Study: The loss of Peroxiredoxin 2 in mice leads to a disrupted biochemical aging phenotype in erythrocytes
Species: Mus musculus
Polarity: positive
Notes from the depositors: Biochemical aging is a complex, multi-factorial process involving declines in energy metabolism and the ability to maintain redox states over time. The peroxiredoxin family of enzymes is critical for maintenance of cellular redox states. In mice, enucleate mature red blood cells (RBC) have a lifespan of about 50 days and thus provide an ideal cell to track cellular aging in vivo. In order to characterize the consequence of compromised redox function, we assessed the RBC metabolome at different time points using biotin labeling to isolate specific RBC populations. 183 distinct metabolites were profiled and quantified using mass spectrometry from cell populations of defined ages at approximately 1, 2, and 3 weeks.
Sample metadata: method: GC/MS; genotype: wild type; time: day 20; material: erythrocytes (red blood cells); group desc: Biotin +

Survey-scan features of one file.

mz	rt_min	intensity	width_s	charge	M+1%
191.1	6.69	7.5e4	3	-	-
96.0	6.71	8.5e4	1	-	-
192.2	6.71	8.2e4	4	-	-
267.1	6.71	6.2e4	1	-	-
72.4	6.72	1.5e5	2	-	-
133.1	6.73	9.6e4	2	-	-
86.1	6.73	6.6e4	1	-	-
267.1	6.73	6.5e4	1	-	-
281.1	6.75	1.8e5	4	-	-
249.1	6.75	9.1e4	1	-	-
283.2	6.75	7.7e4	1	-	-
265.2	6.75	6.7e4	3	-	-
77.0	6.75	2.8e5	3	-	-
191.1	6.75	2.3e5	1	-	-
410.2	6.75	2.2e5	1	-	-
225.2	6.75	1.9e5	1	-	-
168.0	6.75	1.8e5	2	-	-
193.1	6.75	1.5e5	2	1	20
146.2	6.75	1.5e5	4	-	-
151.2	6.75	1.4e5	1	-	-
221.2	6.75	1.3e5	1	-	-
411.2	6.75	1.2e5	1	-	-
297.3	6.75	9.2e4	2	-	-
189.1	6.75	7.6e4	3	-	-
149.0	6.75	7.5e4	3	-	-
229.1	6.75	6.8e4	1	1	24
264.8	6.75	6.7e4	2	-	-
150.7	6.75	6.7e4	3	-	-
222.2	6.75	6.6e4	1	-	-
282.1	6.75	6.5e4	3	-	-
131.1	6.75	6.1e4	4	-	-
188.1	6.75	6.1e4	2	-	-
204.5	6.75	6.1e4	3	-	-
71.4	6.76	1.4e5	1	-	-
280.3	6.76	1.4e5	2	-	-
205.3	6.76	1.3e5	2	-	-
59.3	6.76	9.3e4	1	-	-
70.1	6.76	8.5e4	3	-	-
132.8	6.76	8.1e4	2	-	-
226.0	6.76	7.1e4	1	-	-
96.0	6.76	6.6e4	2	-	-
296.1	6.77	1.6e5	2	-	-
100.1	6.77	1.3e5	2	-	-
59.1	6.77	9.1e4	1	-	-
322.1	6.77	8.6e4	2	-	-
298.2	6.77	7.8e4	2	-	-
278.4	6.77	7.2e4	1	-	-
294.1	6.77	7.0e4	3	-	-
299.2	6.78	2.3e5	3	-	-
279.1	6.78	1.7e5	2	-	-
148.1	6.78	1.3e5	2	-	-
300.2	6.78	8.4e4	2	1	27
248.0	6.78	8.3e4	3	-	-
210.0	6.78	8.0e4	3	-	-
211.2	6.78	7.7e4	3	-	-
297.1	6.78	7.3e4	2	-	-
248.8	6.78	7.1e4	2	-	-
206.4	6.78	2.5e5	3	-	-
186.3	6.78	1.3e5	2	-	-
144.3	6.78	1.0e5	1	-	-
298.7	6.78	8.4e4	2	-	-
145.5	6.78	6.0e4	2	-	-
172.2	6.80	6.1e4	1	-	-
156.2	6.81	7.0e4	1	-	-
86.1	6.82	2.8e5	1	-	-
149.0	6.85	7.5e4	2	-	-
299.2	6.85	6.7e4	2	-	-
192.2	6.86	8.7e4	4	-	-
206.1	6.87	1.3e5	1	-	-
221.2	6.87	6.3e4	2	-	-
120.1	6.88	7.3e4	4	-	-
191.1	6.90	1.0e5	2	-	-
148.1	6.91	1.9e5	2	-	-
133.1	6.91	1.6e5	2	1	15
278.3	6.91	1.5e5	1	-	-
149.1	6.91	1.3e5	2	-	-
216.1	6.91	1.2e5	1	-	-
146.0	6.91	1.1e5	1	-	-
201.5	6.91	1.0e5	2	-	-
117.0	6.91	8.3e4	3	-	-
115.2	6.91	6.6e4	2	-	-
58.1	6.91	6.6e4	3	-	-
189.1	6.91	6.3e4	2	-	-
100.1	6.91	3.0e5	2	-	-
188.2	6.91	2.3e5	2	-	-
116.1	6.91	1.1e5	2	-	-
131.0	6.91	1.0e5	2	-	-
216.6	6.91	8.3e4	1	-	-
169.1	6.91	6.5e4	1	-	-
130.1	6.91	6.3e4	2	-	-
240.1	6.92	2.2e5	1	-	-
113.0	6.92	1.9e5	1	-	-
255.2	6.92	1.8e5	1	-	-
59.1	6.92	1.2e5	2	-	-
98.1	6.92	1.2e5	2	-	-
114.0	6.92	1.1e5	1	-	-
71.1	6.92	1.1e5	2	-	-
182.2	6.92	9.9e4	1	-	-
70.1	6.92	7.9e4	2	-	-
72.2	6.92	2.8e5	2	-	-
